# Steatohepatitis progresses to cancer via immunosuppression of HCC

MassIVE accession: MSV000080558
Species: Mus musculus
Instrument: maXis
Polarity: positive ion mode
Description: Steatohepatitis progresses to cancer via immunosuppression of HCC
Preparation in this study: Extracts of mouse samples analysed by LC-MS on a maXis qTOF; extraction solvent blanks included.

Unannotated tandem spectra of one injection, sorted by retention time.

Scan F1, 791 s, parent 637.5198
637.513:100; 635.892:13; 635.442:15; 634.406:35; 592.133:19; 590.408:15; 578.501:36; 471.097:14; 433.187:11; 426.988:12; 355.241:12; 338.908:18; 299.136:11; 294.174:11; 286.829:19; 272.229:21; 271.893:11; 266.046:12; 261.175:12; 255.166:11; 247.168:11; 233.071:14; 232.127:15; 229.157:16; 228.893:11; 223.157:11; 219.141:16; 213.157:17; 195.130:11; 194.016:14; 174.138:11; 173.131:16; 160.122:11; 154.078:21; 147.113:38; 145.043:11

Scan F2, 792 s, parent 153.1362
153.136:100; 135.921:7; 130.003:6; 125.081:5; 112.084:4

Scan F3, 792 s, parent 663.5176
663.511:100; 661.525:7; 661.440:12; 659.590:4; 651.445:3; 646.630:4; 629.438:4; 628.469:3; 621.439:4; 611.425:5; 523.475:7; 523.304:4; 501.062:3; 495.399:4; 438.789:3; 384.142:3; 369.232:3; 355.270:9; 353.910:3; 347.273:4; 336.986:3; 284.811:4; 271.236:4; 259.238:4; 257.077:5; 240.885:5; 240.053:4; 223.106:4; 189.163:8; 186.133:5; 185.153:7; 177.139:4; 161.964:5; 158.984:3; 151.108:3; 87.934:4

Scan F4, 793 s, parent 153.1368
153.137:100; 135.919:4

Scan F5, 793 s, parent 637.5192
637.519:100; 635.629:5; 635.476:11; 635.394:10; 588.017:5; 364.246:6; 356.268:16; 355.262:67; 337.241:8; 271.222:10; 261.178:21; 259.170:13; 253.193:5; 247.167:13; 246.155:6; 245.148:5; 243.172:6; 236.163:5; 235.165:7; 228.188:6; 211.146:21; 201.161:7; 191.107:5; 185.131:7; 184.116:5; 183.112:8; 169.098:8; 161.131:10; 159.115:8; 145.102:13; 135.119:7; 131.081:5; 121.097:10; 119.085:9; 107.086:6; 99.038:5

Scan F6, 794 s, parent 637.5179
637.518:100; 635.560:2; 635.443:5; 635.154:3; 634.486:3; 613.034:3; 550.995:2; 356.264:21; 355.260:37; 337.251:5; 313.230:2; 297.192:2; 286.810:3; 282.258:2; 259.168:9; 257.220:2; 247.164:8; 243.165:3; 241.196:3; 225.159:3; 221.158:3; 213.159:5; 211.144:6; 201.125:3; 199.147:4; 195.132:7; 185.133:6; 161.134:3; 161.109:3; 159.971:2; 159.113:7; 157.101:10; 147.116:5; 145.097:6; 133.100:13; 121.094:3

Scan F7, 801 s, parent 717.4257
717.425:100; 675.003:4; 662.439:4; 645.328:5; 584.757:4; 577.520:4; 575.501:4; 564.852:5; 552.340:4; 551.721:4; 501.229:5; 498.275:8; 497.280:71; 485.432:5; 447.274:4; 443.230:4; 441.207:7; 394.120:5; 366.287:4; 308.303:4; 306.936:4; 255.212:4; 247.018:4; 246.165:10; 216.919:4; 204.150:4; 193.158:9; 187.148:6; 185.081:5; 167.101:4; 151.115:5; 149.044:4; 137.075:6; 135.114:4; 121.062:4; 99.079:5

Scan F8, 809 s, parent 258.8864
257.126:5; 225.134:6; 220.143:7; 203.096:7; 190.907:7; 170.994:6; 135.113:8; 90.976:100

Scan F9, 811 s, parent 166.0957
149.029:15; 138.105:36; 125.080:18; 124.085:100; 109.076:29

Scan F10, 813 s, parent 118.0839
118.085:100; 100.111:7

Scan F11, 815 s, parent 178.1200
178.121:100; 153.934:8; 139.990:8; 119.047:20; 109.072:11

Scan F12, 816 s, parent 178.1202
178.120:100; 138.101:9; 135.920:16; 121.076:16; 119.049:17; 117.056:11; 91.054:10

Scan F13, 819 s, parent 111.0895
111.090:100; 109.018:15; 107.010:16; 106.011:24; 100.009:21; 98.000:23; 97.008:20; 88.003:64; 78.999:18

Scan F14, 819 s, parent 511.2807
511.283:27; 509.491:4; 509.331:4; 509.228:6; 449.294:8; 445.062:8; 431.180:4; 420.254:6; 413.245:6; 396.731:5; 379.237:7; 377.267:6; 353.136:7; 350.820:5; 347.147:5; 346.790:5; 324.174:8; 312.881:6; 256.296:5; 255.248:4; 236.087:9; 226.956:7; 219.888:5; 219.001:5; 216.922:13; 206.881:4; 206.129:6; 195.135:6; 183.051:5; 175.950:9; 161.029:5; 158.959:5; 148.113:6; 142.935:100; 142.910:5; 135.005:7

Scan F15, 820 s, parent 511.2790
511.280:27; 509.307:6; 508.277:7; 488.426:5; 471.862:9; 465.142:6; 446.811:5; 371.165:5; 371.094:5; 365.135:7; 352.787:4; 343.860:6; 338.176:6; 320.827:3; 315.192:7; 308.889:9; 262.931:5; 258.813:8; 254.237:7; 238.906:5; 232.972:6; 225.966:8; 218.986:5; 216.929:4; 205.039:8; 184.889:6; 161.131:6; 159.014:6; 144.935:4; 142.937:100; 140.070:8; 138.098:5; 120.966:6; 107.965:10; 85.100:9; 81.068:5

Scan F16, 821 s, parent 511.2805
509.352:4; 508.428:5; 508.357:7; 508.273:10; 493.282:3; 491.416:7; 470.917:5; 465.129:5; 426.807:5; 421.992:6; 383.000:6; 337.161:6; 291.127:4; 279.100:8; 267.109:8; 258.272:6; 242.845:5; 240.815:5; 227.033:4; 216.915:6; 184.890:8; 180.080:7; 147.113:5; 142.937:100; 93.071:4; 77.070:5

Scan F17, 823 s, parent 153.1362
153.136:100; 135.090:5

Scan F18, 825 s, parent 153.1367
153.137:100; 138.098:4; 137.094:6; 135.089:5; 133.930:11; 125.108:5; 111.081:3; 79.076:4

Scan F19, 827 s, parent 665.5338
665.534:100; 663.480:1; 663.420:2; 662.691:1; 662.440:1; 651.717:1; 648.449:1; 648.116:1; 633.147:1; 619.509:1; 589.453:1; 537.660:1; 520.964:1; 519.235:1; 437.047:1; 436.001:1; 422.972:1; 409.884:1; 380.291:1; 379.279:1; 362.944:1; 354.269:1; 353.267:1; 328.905:1; 327.883:1; 325.236:1; 262.939:1; 234.180:1; 229.143:1; 216.924:1; 208.967:1; 191.900:1; 158.963:1

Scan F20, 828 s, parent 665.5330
665.532:100; 663.534:1; 663.426:6; 662.505:2; 662.453:2; 662.414:3; 662.085:1; 658.792:2; 648.104:1; 645.496:1; 606.552:4; 604.490:1; 584.466:1; 497.186:1; 495.912:1; 460.694:1; 419.334:1; 387.248:1; 383.175:1; 370.263:1; 365.843:1; 353.264:2; 353.182:2; 345.231:1; 333.838:2; 327.866:2; 325.168:1; 307.259:1; 301.179:2; 285.170:1; 282.816:1; 190.899:1; 184.890:2; 175.144:1; 138.998:1; 80.954:1

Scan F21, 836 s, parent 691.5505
691.546:100; 689.544:2; 689.436:8; 688.124:2; 675.041:2; 653.377:3; 647.468:3; 636.522:2; 625.473:1; 609.066:2; 571.640:2; 553.141:1; 531.857:2; 494.012:2; 478.958:2; 457.257:2; 453.317:2; 450.781:2; 416.879:2; 354.875:2; 352.902:3; 325.271:2; 324.892:1; 315.263:2; 314.273:2; 313.269:2; 302.858:2; 295.095:2; 290.031:2; 268.300:1; 226.950:2; 211.000:2; 174.093:1; 158.010:2; 87.049:2

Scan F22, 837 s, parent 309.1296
309.132:100; 307.265:9; 307.143:9; 303.182:12; 282.964:6; 242.845:7; 175.935:8; 174.007:11; 168.080:10; 107.968:10; 90.976:13

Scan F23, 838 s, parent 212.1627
212.161:100; 133.081:5; 131.087:13; 130.083:73

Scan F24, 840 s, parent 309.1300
309.127:100; 307.207:6; 307.155:7; 273.180:8; 269.306:9; 256.860:9; 251.103:10; 243.024:9; 242.942:13; 241.028:7; 240.959:6; 228.156:6; 184.882:10; 182.889:11; 176.984:12; 171.009:5; 167.140:12; 140.899:12; 125.017:8; 123.117:10; 90.985:10; 82.945:20; 80.947:22

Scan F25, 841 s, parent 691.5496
691.549:100; 689.965:9; 689.490:7; 622.452:7; 597.507:7; 582.433:7; 542.942:7; 540.399:7; 524.861:6; 512.941:8; 496.990:8; 496.955:7; 446.723:7; 441.259:5; 439.228:6; 419.370:8; 411.009:7; 388.942:9; 387.073:6; 365.195:10; 360.979:6; 355.074:6; 352.888:11; 347.258:9; 329.220:8; 325.888:9; 307.289:8; 292.199:6; 284.784:10; 282.276:8; 248.019:9; 233.048:7; 226.950:13; 218.917:6; 190.901:5; 185.890:5

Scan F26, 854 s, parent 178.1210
178.118:100; 162.979:10; 155.924:7; 148.082:9; 134.095:6; 123.084:16; 121.046:14

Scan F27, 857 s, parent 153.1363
153.137:100; 133.921:4; 122.083:5

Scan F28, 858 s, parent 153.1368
153.137:100; 111.090:4

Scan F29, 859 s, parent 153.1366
153.135:100; 110.069:6; 82.944:4

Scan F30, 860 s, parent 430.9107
429.365:5; 429.282:24; 429.219:8; 429.185:8; 428.228:11; 428.143:10; 416.259:5; 389.819:7; 385.256:8; 371.137:7; 362.923:11; 328.964:7; 296.122:10; 271.996:10; 260.987:11; 228.884:8; 226.951:100; 219.135:10; 208.915:10; 190.964:11; 184.954:10; 175.106:9; 175.036:12; 173.075:9; 168.967:11; 162.995:5; 161.019:8; 158.931:11; 146.908:5; 90.975:24

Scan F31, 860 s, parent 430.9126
429.358:22; 429.280:23; 429.188:11; 429.043:8; 428.955:6; 428.384:6; 428.316:18; 425.985:6; 399.006:9; 371.136:8; 366.835:8; 365.882:6; 360.192:7; 312.986:7; 294.929:19; 260.946:8; 258.011:10; 252.870:8; 229.158:10; 226.952:100; 226.910:10; 223.157:11; 217.167:10; 216.923:8; 215.030:7; 188.950:11; 184.888:7; 184.867:8; 158.963:22; 147.108:9; 145.017:9; 137.097:8; 132.985:6; 101.058:8; 90.975:41; 80.947:10

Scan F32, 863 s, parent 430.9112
429.381:15; 429.318:17; 429.285:19; 429.247:9; 429.200:7; 428.299:12; 412.371:7; 396.078:5; 373.217:6; 372.947:9; 362.931:6; 362.906:6; 316.113:6; 315.059:11; 308.948:5; 304.995:9; 298.018:6; 296.274:8; 294.935:7; 287.102:6; 284.894:4; 283.016:5; 276.204:6; 249.970:4; 226.947:100; 206.893:7; 185.031:6; 170.021:9; 167.056:6; 166.067:7; 158.960:28; 151.077:5; 144.995:5; 138.101:7; 132.995:7; 90.975:21

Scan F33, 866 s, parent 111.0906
111.089:100; 106.012:7; 100.012:9; 97.003:9; 88.996:10

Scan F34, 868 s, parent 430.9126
429.297:21; 429.255:7; 428.316:18; 428.125:7; 385.882:10; 385.133:5; 362.923:21; 361.232:6; 360.864:6; 348.972:7; 336.857:5; 325.910:6; 320.862:11; 317.964:6; 304.194:11; 294.935:14; 288.987:5; 269.166:9; 265.005:7; 252.981:8; 252.860:4; 246.991:9; 229.042:7; 226.951:100; 220.978:7; 206.892:6; 206.126:6; 191.898:9; 184.884:10; 173.146:5; 170.024:7; 158.961:55; 157.946:5; 111.114:11; 101.066:7; 90.974:7

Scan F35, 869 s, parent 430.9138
429.372:5; 429.295:7; 425.058:3; 383.956:6; 375.199:6; 365.208:4; 363.927:4; 362.926:11; 362.849:5; 360.933:5; 344.980:4; 320.850:3; 303.002:5; 299.061:5; 298.973:5; 296.988:4; 294.934:14; 240.030:5; 231.063:5; 229.955:6; 229.740:6; 229.137:7; 228.034:4; 226.949:100; 218.915:4; 200.857:5; 184.884:5; 160.022:6; 158.963:20; 138.975:5; 109.063:6; 103.094:4; 101.069:6; 90.976:13

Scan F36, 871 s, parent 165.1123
165.111:100; 136.015:16; 124.084:54; 123.090:19; 106.064:11; 83.061:8; 82.063:12; 80.945:27

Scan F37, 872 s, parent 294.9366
261.110:5; 253.143:3; 236.985:5; 228.951:9; 226.947:100; 214.147:5; 213.112:4; 194.124:4; 172.091:9; 171.095:4; 162.995:5; 162.045:4; 159.063:3; 158.962:75; 123.118:3; 91.979:5; 90.975:38; 87.067:4

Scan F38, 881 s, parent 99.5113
98.010:7; 97.009:100; 92.948:9; 89.001:19; 88.004:47; 82.068:7; 79.993:19; 78.995:10

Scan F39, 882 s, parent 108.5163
106.015:9; 100.013:6; 99.011:14; 98.948:9; 98.013:53; 97.013:17; 96.072:12; 96.007:24; 90.945:15; 88.005:23; 87.004:100; 86.007:11; 78.998:6

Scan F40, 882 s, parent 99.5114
98.006:32; 97.008:100; 96.010:9; 91.007:3; 89.002:9; 88.004:53; 87.004:14; 79.000:7; 77.998:7
